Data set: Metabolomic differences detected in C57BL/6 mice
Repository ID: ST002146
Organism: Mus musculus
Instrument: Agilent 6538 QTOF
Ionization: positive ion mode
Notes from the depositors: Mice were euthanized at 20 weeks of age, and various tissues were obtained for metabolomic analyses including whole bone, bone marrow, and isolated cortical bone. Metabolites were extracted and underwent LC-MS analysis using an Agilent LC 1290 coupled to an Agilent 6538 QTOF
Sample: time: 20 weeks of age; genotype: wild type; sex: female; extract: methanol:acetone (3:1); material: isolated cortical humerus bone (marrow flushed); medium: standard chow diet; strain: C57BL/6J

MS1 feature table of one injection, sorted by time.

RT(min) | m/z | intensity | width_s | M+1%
1.61 | 285.124 | 2.5e3 | 16 | -
1.61 | 286.023 | 2.2e3 | 14 | -
1.61 | 113.105 | 1.8e3 | 22 | -
1.61 | 784.554 | 1.4e3 | 8 | -
1.64 | 792.562 | 5.9e3 | 34 | -
1.64 | 120.097 | 4.1e3 | 18 | -
1.64 | 105.001 | 2.7e3 | 11 | -
1.64 | 751.507 | 2.3e3 | 14 | -
1.64 | 820.463 | 2.3e3 | 19 | -
1.64 | 505.172 | 2.2e3 | 23 | -
1.64 | 198.121 | 2.1e3 | 15 | -
1.64 | 551.175 | 1.7e3 | 10 | -
1.64 | 402.229 | 1.6e3 | 7 | -
1.66 | 771.478 | 4.9e3 | 11 | 40
1.66 | 425.009 | 4.8e3 | 27 | -
1.66 | 766.521 | 4.1e3 | 20 | -
1.66 | 309.985 | 2.8e3 | 15 | -
1.66 | 177.019 | 2.5e3 | 15 | -
1.66 | 210.144 | 1.9e3 | 27 | -
1.66 | 459.293 | 1.5e3 | 10 | -
1.66 | 398.034 | 1.5e3 | 8 | -
1.66 | 483.193 | 1.4e3 | 10 | -
1.68 | 348.020 | 2.1e3 | 10 | -
1.71 | 893.434 | 3.0e3 | 12 | 55
1.71 | 793.562 | 2.9e3 | 23 | -
1.71 | 421.232 | 2.3e3 | 15 | -
1.71 | 383.011 | 2.1e3 | 16 | -
1.71 | 370.007 | 1.9e3 | 29 | -
1.71 | 813.485 | 1.6e3 | 12 | -
1.73 | 704.511 | 9.5e3 | 19 | 46
1.73 | 314.995 | 4.7e3 | 20 | -
1.73 | 903.519 | 4.3e3 | 23 | 54
1.73 | 110.093 | 3.2e3 | 27 | -
1.73 | 142.979 | 2.6e3 | 37 | -
1.73 | 196.128 | 2.2e3 | 35 | -
1.75 | 430.259 | 8.6e3 | 26 | -
1.75 | 710.468 | 6.1e3 | 7 | -
1.75 | 358.235 | 3.3e3 | 18 | -
1.75 | 567.253 | 1.6e3 | 22 | -
1.75 | 492.997 | 1.5e3 | 12 | -
1.77 | 458.287 | 3.9e3 | 25 | -
1.77 | 184.977 | 3.3e3 | 33 | -
1.77 | 348.027 | 2.1e3 | 11 | -
1.77 | 380.992 | 1.7e3 | 19 | -
1.80 | 279.078 | 6.4e3 | 49 | -
1.80 | 548.321 | 4.1e3 | 16 | -
1.80 | 317.153 | 3.3e3 | 31 | -
1.80 | 281.057 | 3.2e3 | 27 | -
1.80 | 588.521 | 2.1e3 | 20 | -
1.80 | 145.044 | 1.9e3 | 7 | -
1.80 | 427.040 | 1.6e3 | 8 | -
1.82 | 905.510 | 7.2e3 | 30 | 50
1.82 | 815.500 | 4.9e3 | 16 | -
1.82 | 816.513 | 2.0e3 | 11 | -
1.82 | 715.445 | 1.6e3 | 10 | -
1.84 | 748.536 | 6.8e3 | 41 | 52
1.84 | 273.092 | 3.5e3 | 41 | -
1.84 | 510.250 | 3.4e3 | 22 | -
1.84 | 295.087 | 3.2e3 | 23 | -
1.84 | 246.136 | 2.8e3 | 45 | -
1.84 | 810.551 | 2.7e3 | 16 | 50
1.84 | 937.464 | 2.6e3 | 12 | 51
1.84 | 105.001 | 2.2e3 | 15 | -
1.84 | 838.583 | 2.2e3 | 16 | -
1.86 | 819.467 | 7.0e3 | 38 | -
1.86 | 957.527 | 1.4e3 | 10 | -
1.89 | 133.084 | 1.1e4 | 19 | -
1.89 | 412.237 | 5.8e3 | 11 | 41
1.89 | 291.139 | 3.7e3 | 14 | -
1.89 | 483.033 | 2.8e3 | 8 | -
1.89 | 520.498 | 2.5e3 | 8 | -
1.89 | 162.996 | 2.1e3 | 8 | -
1.89 | 186.109 | 1.5e3 | 22 | -
1.91 | 243.079 | 7.8e3 | 37 | -
1.91 | 560.497 | 7.5e3 | 35 | 46
1.91 | 332.972 | 5.6e3 | 22 | -
1.91 | 463.049 | 4.8e3 | 27 | -
1.91 | 402.229 | 3.2e3 | 10 | -
1.91 | 836.584 | 3.1e3 | 25 | 57
1.91 | 267.050 | 2.4e3 | 10 | -
1.91 | 191.024 | 2.2e3 | 33 | -
1.91 | 485.030 | 2.1e3 | 29 | -
1.91 | 348.020 | 1.8e3 | 8 | -
1.91 | 630.614 | 1.7e3 | 10 | -
1.91 | 404.051 | 1.7e3 | 15 | -
1.91 | 640.988 | 1.7e3 | 12 | -
1.93 | 150.993 | 1.0e4 | 50 | -
1.93 | 240.149 | 9.5e3 | 15 | -
1.93 | 327.052 | 7.5e3 | 10 | -
1.93 | 162.109 | 4.8e3 | 14 | -
1.93 | 219.987 | 4.8e3 | 29 | -
1.93 | 631.112 | 4.7e3 | 5 | -
1.93 | 588.529 | 4.4e3 | 19 | -
1.93 | 309.012 | 4.2e3 | 25 | -
1.93 | 291.133 | 4.0e3 | 26 | -
1.93 | 177.107 | 3.9e3 | 19 | -
1.93 | 254.960 | 3.0e3 | 15 | -
1.93 | 545.028 | 3.0e3 | 11 | -
1.93 | 396.966 | 2.9e3 | 18 | -
1.93 | 820.592 | 2.8e3 | 20 | -
1.93 | 383.031 | 2.8e3 | 14 | -
1.93 | 830.645 | 2.7e3 | 5 | -
1.93 | 538.511 | 2.4e3 | 15 | -
1.93 | 439.003 | 1.7e3 | 18 | -
1.93 | 421.025 | 1.7e3 | 18 | -
1.93 | 346.989 | 1.6e3 | 12 | -
1.93 | 307.059 | 1.5e3 | 10 | -
1.96 | 392.999 | 9.5e3 | 16 | 18
1.96 | 371.011 | 9.4e3 | 15 | 22
1.96 | 832.651 | 9.2e3 | 14 | 56
1.96 | 834.669 | 8.9e3 | 26 | 48
1.96 | 399.006 | 7.4e3 | 7 | -
1.96 | 139.100 | 7.2e3 | 12 | -
1.96 | 277.100 | 7.1e3 | 8 | -
1.96 | 275.141 | 5.8e3 | 30 | -
1.96 | 668.583 | 4.3e3 | 18 | -
1.96 | 947.546 | 3.9e3 | 11 | 47
1.96 | 483.025 | 3.4e3 | 11 | -
1.96 | 318.908 | 2.6e3 | 15 | -
1.96 | 502.315 | 2.5e3 | 8 | -
1.96 | 831.638 | 2.3e3 | 5 | -
1.96 | 431.262 | 2.2e3 | 16 | -
1.96 | 567.013 | 2.1e3 | 15 | -
1.96 | 135.118 | 1.7e3 | 25 | -
1.96 | 681.005 | 1.7e3 | 12 | -
1.96 | 445.270 | 1.6e3 | 22 | -
1.96 | 421.196 | 1.5e3 | 11 | -
1.96 | 645.336 | 1.4e3 | 10 | -
1.98 | 200.970 | 1.1e4 | 82 | -
1.98 | 229.185 | 7.7e3 | 22 | -
1.98 | 505.008 | 5.0e3 | 11 | -
1.98 | 377.024 | 3.3e3 | 22 | -
1.98 | 864.616 | 2.7e3 | 12 | 60
1.98 | 347.164 | 2.5e3 | 10 | -
1.98 | 242.093 | 2.1e3 | 8 | -
1.98 | 719.040 | 1.9e3 | 8 | -
1.98 | 657.042 | 1.7e3 | 11 | -
1.98 | 882.596 | 1.6e3 | 10 | -
2.00 | 806.635 | 4.7e3 | 29 | 60
2.00 | 443.005 | 4.3e3 | 25 | -
2.00 | 956.640 | 4.2e3 | 19 | -
2.00 | 345.145 | 3.7e3 | 23 | -
2.00 | 233.093 | 3.2e3 | 16 | -
2.00 | 485.781 | 2.5e3 | 16 | -
2.00 | 374.988 | 2.3e3 | 14 | -
2.00 | 480.247 | 2.0e3 | 11 | -
2.00 | 450.953 | 1.7e3 | 12 | -
2.00 | 338.983 | 1.7e3 | 26 | -
2.00 | 634.997 | 1.4e3 | 11 | -
2.00 | 201.128 | 1.4e3 | 8 | -
2.02 | 414.981 | 1.0e4 | 18 | -
2.02 | 330.995 | 6.9e3 | 29 | 19
2.02 | 722.542 | 6.6e3 | 11 | 42
2.02 | 859.528 | 5.7e3 | 16 | 51
2.02 | 489.813 | 3.8e3 | 14 | -
2.02 | 843.562 | 3.7e3 | 40 | -
2.02 | 142.082 | 3.3e3 | 26 | -
2.02 | 460.986 | 3.3e3 | 15 | -
2.02 | 528.974 | 2.9e3 | 18 | -
2.02 | 648.618 | 2.3e3 | 74 | -
2.02 | 750.573 | 1.7e3 | 7 | -
2.02 | 399.305 | 1.5e3 | 16 | -
2.05 | 286.971 | 9.0e3 | 26 | -
2.05 | 431.775 | 2.9e3 | 8 | -
2.05 | 598.306 | 2.7e3 | 15 | -
2.05 | 252.174 | 2.5e3 | 12 | -
2.05 | 723.542 | 2.4e3 | 10 | 58
2.05 | 128.140 | 2.4e3 | 56 | -
2.05 | 422.939 | 2.3e3 | 22 | -
2.05 | 344.926 | 2.2e3 | 7 | -
2.07 | 475.799 | 1.1e4 | 18 | 55
2.07 | 928.607 | 7.8e3 | 16 | -
2.07 | 354.958 | 7.5e3 | 15 | -
2.07 | 335.165 | 6.2e3 | 18 | -
2.07 | 315.002 | 5.8e3 | 27 | -
2.07 | 287.142 | 5.6e3 | 15 | -
2.07 | 415.973 | 5.5e3 | 22 | -
2.07 | 377.207 | 3.8e3 | 25 | -
2.07 | 957.644 | 3.0e3 | 26 | -
2.07 | 475.290 | 2.2e3 | 18 | -
2.07 | 526.992 | 2.0e3 | 12 | -
2.09 | 507.277 | 7.1e3 | 10 | 62
2.09 | 477.971 | 4.5e3 | 15 | -
2.09 | 281.979 | 4.1e3 | 20 | -
2.09 | 545.962 | 3.0e3 | 11 | -
2.09 | 252.169 | 2.7e3 | 15 | -
2.09 | 410.755 | 2.3e3 | 10 | -
2.11 | 410.248 | 6.2e3 | 7 | -
2.11 | 154.038 | 5.8e3 | 14 | -
2.11 | 507.284 | 5.0e3 | 14 | -
2.11 | 499.956 | 2.6e3 | 18 | -
2.11 | 140.103 | 2.5e3 | 22 | -
2.11 | 467.287 | 2.4e3 | 12 | -
2.11 | 883.588 | 1.8e3 | 22 | -
2.11 | 483.958 | 1.7e3 | 8 | -
2.14 | 452.210 | 6.0e3 | 23 | -
2.14 | 319.169 | 4.3e3 | 8 | -
2.14 | 571.177 | 2.8e3 | 31 | -
2.14 | 991.571 | 2.3e3 | 16 | -
2.14 | 455.989 | 2.1e3 | 15 | -
2.16 | 597.302 | 9.6e3 | 18 | -
2.16 | 303.959 | 8.4e3 | 20 | -
2.16 | 523.262 | 6.1e3 | 19 | 79
2.16 | 372.238 | 4.3e3 | 26 | -
2.16 | 562.954 | 2.1e3 | 12 | -
2.16 | 361.917 | 1.9e3 | 19 | -
2.16 | 848.645 | 1.7e3 | 10 | -
2.16 | 423.941 | 1.6e3 | 12 | -
2.18 | 670.599 | 1.1e4 | 30 | 58
2.18 | 850.663 | 4.9e3 | 10 | 49
2.18 | 903.553 | 4.9e3 | 22 | 54
2.18 | 494.558 | 3.3e3 | 29 | -
2.18 | 321.123 | 3.3e3 | 10 | -
2.18 | 822.636 | 2.9e3 | 12 | -
2.18 | 225.029 | 2.9e3 | 15 | -
2.18 | 507.919 | 2.4e3 | 20 | -
2.18 | 609.888 | 2.2e3 | 23 | -
2.18 | 630.343 | 1.9e3 | 5 | -
2.18 | 173.076 | 1.8e3 | 11 | -
2.18 | 530.151 | 1.6e3 | 18 | -
2.18 | 564.597 | 1.4e3 | 14 | -
2.18 | 446.276 | 1.4e3 | 15 | -
2.21 | 284.179 | 9.6e3 | 15 | -
2.21 | 668.592 | 6.7e3 | 22 | 49
2.21 | 329.232 | 6.2e3 | 16 | 22
2.21 | 308.163 | 4.5e3 | 16 | -
2.21 | 185.958 | 2.9e3 | 29 | -
2.21 | 589.525 | 2.5e3 | 25 | -
2.21 | 673.619 | 2.4e3 | 33 | -
2.21 | 532.154 | 2.0e3 | 10 | -
2.21 | 500.952 | 1.9e3 | 15 | -
2.21 | 1035.591 | 1.9e3 | 8 | -
2.21 | 258.102 | 1.8e3 | 11 | -
2.21 | 974.512 | 1.7e3 | 5 | -
2.21 | 705.573 | 1.6e3 | 11 | -
2.23 | 453.786 | 5.9e3 | 35 | -
2.23 | 265.065 | 5.1e3 | 25 | -
2.23 | 285.947 | 5.0e3 | 31 | -
2.23 | 447.894 | 3.1e3 | 8 | -
2.23 | 473.911 | 3.0e3 | 16 | -
2.23 | 439.929 | 3.0e3 | 22 | -
2.23 | 644.585 | 2.7e3 | 41 | -
2.23 | 393.164 | 2.6e3 | 16 | -
2.23 | 524.911 | 2.4e3 | 20 | -
2.23 | 541.898 | 2.0e3 | 16 | -
2.23 | 176.150 | 1.8e3 | 15 | -
2.23 | 117.105 | 1.8e3 | 8 | -
2.23 | 480.178 | 1.7e3 | 15 | -
2.23 | 711.868 | 1.6e3 | 10 | -
2.25 | 388.935 | 6.4e3 | 19 | -
2.25 | 518.215 | 4.5e3 | 14 | -
2.25 | 216.145 | 3.7e3 | 19 | -
2.25 | 363.195 | 2.5e3 | 10 | -
2.25 | 957.525 | 2.5e3 | 12 | -
2.25 | 991.601 | 2.1e3 | 25 | -
2.25 | 165.009 | 1.9e3 | 20 | -
2.25 | 762.847 | 1.7e3 | 18 | -
2.25 | 374.012 | 1.6e3 | 14 | -
2.25 | 696.640 | 1.6e3 | 12 | -
2.25 | 295.147 | 1.4e3 | 18 | -
2.27 | 529.294 | 7.2e3 | 20 | 50
2.27 | 265.059 | 5.4e3 | 12 | -
2.27 | 672.618 | 5.3e3 | 33 | -
2.27 | 116.988 | 5.3e3 | 25 | -
2.27 | 247.108 | 5.1e3 | 14 | -
2.27 | 221.097 | 2.9e3 | 23 | -
2.27 | 573.174 | 2.3e3 | 35 | -
2.27 | 257.951 | 2.2e3 | 16 | -
2.27 | 234.060 | 2.2e3 | 11 | -
2.27 | 135.118 | 1.9e3 | 16 | -
2.27 | 578.657 | 1.9e3 | 11 | -
2.27 | 745.855 | 1.8e3 | 18 | -
2.27 | 636.926 | 1.8e3 | 8 | -
2.27 | 445.277 | 1.7e3 | 11 | -
2.27 | 993.845 | 1.5e3 | 8 | -
2.27 | 658.603 | 1.4e3 | 8 | -
2.30 | 371.943 | 9.8e3 | 22 | -
2.30 | 321.148 | 5.9e3 | 12 | -
2.30 | 421.232 | 3.2e3 | 20 | -
2.30 | 142.119 | 3.2e3 | 18 | -
2.30 | 167.026 | 2.3e3 | 35 | -
2.30 | 722.542 | 2.1e3 | 16 | -
2.30 | 578.649 | 1.5e3 | 11 | -
2.30 | 325.940 | 1.5e3 | 7 | -
2.30 | 857.871 | 1.4e3 | 14 | -
2.32 | 259.086 | 9.5e3 | 20 | -
2.32 | 379.188 | 6.4e3 | 18 | 23
2.32 | 304.954 | 3.0e3 | 23 | -
2.32 | 240.963 | 2.9e3 | 27 | -
2.32 | 252.965 | 1.9e3 | 10 | -
2.32 | 642.327 | 1.6e3 | 14 | -
2.34 | 332.325 | 5.8e3 | 29 | 30
2.34 | 573.315 | 4.5e3 | 31 | 58
2.34 | 194.073 | 4.5e3 | 14 | -
2.34 | 314.995 | 3.7e3 | 11 | -
2.34 | 511.830 | 3.6e3 | 11 | 64
2.34 | 311.923 | 3.4e3 | 27 | -
2.34 | 576.902 | 3.2e3 | 30 | -
2.34 | 592.899 | 2.6e3 | 19 | -
2.34 | 538.511 | 1.9e3 | 15 | -
2.34 | 848.849 | 1.8e3 | 11 | -
2.34 | 660.881 | 1.8e3 | 27 | -
2.34 | 627.892 | 1.7e3 | 18 | -
2.34 | 864.840 | 1.7e3 | 22 | -
2.36 | 561.239 | 8.0e3 | 14 | 27
2.36 | 641.331 | 5.5e3 | 8 | -
2.36 | 329.043 | 4.8e3 | 46 | -
2.36 | 453.157 | 4.2e3 | 12 | -
2.36 | 567.294 | 4.0e3 | 16 | -
2.36 | 326.373 | 3.3e3 | 25 | -
2.36 | 491.924 | 2.8e3 | 34 | -
2.36 | 402.347 | 2.6e3 | 29 | -
2.36 | 429.372 | 2.4e3 | 11 | -
2.36 | 213.144 | 2.4e3 | 40 | -
2.36 | 467.287 | 2.1e3 | 12 | -
2.36 | 274.121 | 2.0e3 | 15 | -
2.36 | 475.298 | 1.9e3 | 26 | -
2.36 | 230.097 | 1.8e3 | 10 | -
2.36 | 916.833 | 1.6e3 | 7 | -
2.39 | 340.387 | 9.3e3 | 27 | 30
2.39 | 287.961 | 8.5e3 | 30 | -
2.39 | 485.282 | 7.4e3 | 8 | 52
2.39 | 170.078 | 5.4e3 | 18 | -
2.39 | 930.597 | 3.6e3 | 27 | -
2.39 | 379.907 | 3.4e3 | 12 | -
2.39 | 286.305 | 3.3e3 | 27 | -
2.39 | 360.357 | 3.1e3 | 25 | -
2.39 | 508.915 | 3.1e3 | 30 | -
2.39 | 372.943 | 3.0e3 | 25 | -
2.39 | 947.579 | 3.0e3 | 25 | 69
2.39 | 196.109 | 2.9e3 | 19 | -
2.39 | 525.907 | 2.7e3 | 19 | -
2.39 | 298.340 | 2.6e3 | 14 | -
2.39 | 440.929 | 2.4e3 | 27 | -
2.39 | 341.395 | 2.3e3 | 11 | -
2.39 | 1018.801 | 1.9e3 | 12 | -
2.39 | 431.385 | 1.8e3 | 22 | -
2.39 | 934.877 | 1.6e3 | 15 | -
2.39 | 881.832 | 1.5e3 | 23 | -
2.39 | 977.839 | 1.4e3 | 8 | -
2.41 | 252.169 | 4.1e3 | 15 | -
2.41 | 661.882 | 2.8e3 | 26 | -
2.41 | 729.861 | 2.6e3 | 16 | -
2.41 | 933.818 | 2.5e3 | 14 | -
2.41 | 678.865 | 2.5e3 | 8 | -
2.41 | 712.871 | 2.4e3 | 12 | -
2.41 | 991.765 | 2.3e3 | 5 | -
2.41 | 967.808 | 2.3e3 | 8 | -
2.41 | 457.915 | 2.2e3 | 8 | -
2.41 | 1001.549 | 2.1e3 | 8 | -
2.41 | 1059.753 | 2.0e3 | 11 | -
2.41 | 746.862 | 2.0e3 | 8 | -
2.41 | 189.067 | 1.9e3 | 5 | -
2.41 | 899.819 | 1.9e3 | 8 | -
2.41 | 694.861 | 1.7e3 | 10 | -
2.41 | 966.806 | 1.5e3 | 7 | -
2.43 | 260.925 | 1.0e4 | 14 | -
2.43 | 464.885 | 7.6e3 | 15 | -
2.43 | 345.902 | 7.6e3 | 11 | -
2.43 | 192.941 | 7.5e3 | 11 | -
2.43 | 413.891 | 6.2e3 | 12 | -
2.43 | 396.904 | 6.0e3 | 25 | -
2.43 | 328.910 | 5.8e3 | 22 | -
2.43 | 549.869 | 5.7e3 | 14 | -
2.43 | 277.917 | 5.4e3 | 10 | -
2.43 | 634.839 | 5.2e3 | 7 | -
2.43 | 566.855 | 4.9e3 | 7 | -
2.43 | 498.868 | 4.4e3 | 8 | -
2.43 | 270.311 | 3.8e3 | 23 | -
2.43 | 593.890 | 2.8e3 | 22 | -
2.43 | 950.817 | 2.0e3 | 18 | -
2.43 | 1093.738 | 1.9e3 | 5 | -
2.43 | 1103.782 | 1.7e3 | 7 | -
2.43 | 542.894 | 1.6e3 | 5 | -
2.43 | 1035.795 | 1.6e3 | 12 | -
2.43 | 1110.745 | 1.6e3 | 12 | -
2.43 | 951.546 | 1.5e3 | 5 | -
2.45 | 242.277 | 1.1e4 | 27 | -
2.45 | 929.593 | 8.0e3 | 11 | -
2.45 | 949.538 | 7.8e3 | 10 | -
2.45 | 175.952 | 7.6e3 | 26 | -
2.45 | 486.264 | 7.6e3 | 10 | -
2.45 | 481.879 | 6.3e3 | 14 | -
2.45 | 551.305 | 5.3e3 | 34 | 66
2.45 | 685.842 | 4.8e3 | 15 | -
2.45 | 702.831 | 4.5e3 | 11 | -
2.45 | 296.205 | 4.1e3 | 20 | -
2.45 | 855.791 | 4.0e3 | 7 | -
2.45 | 923.785 | 2.8e3 | 14 | -
2.45 | 490.314 | 2.8e3 | 34 | -
2.45 | 797.849 | 2.4e3 | 20 | -
2.45 | 233.911 | 2.1e3 | 19 | -
2.45 | 957.780 | 2.1e3 | 12 | -
2.45 | 370.924 | 2.0e3 | 14 | -
2.45 | 1195.733 | 1.9e3 | 14 | -
2.45 | 407.217 | 1.7e3 | 11 | -
2.45 | 1127.743 | 1.7e3 | 7 | -
2.45 | 232.149 | 1.5e3 | 22 | -
2.45 | 983.804 | 1.4e3 | 8 | -
2.48 | 344.222 | 1.1e4 | 18 | -
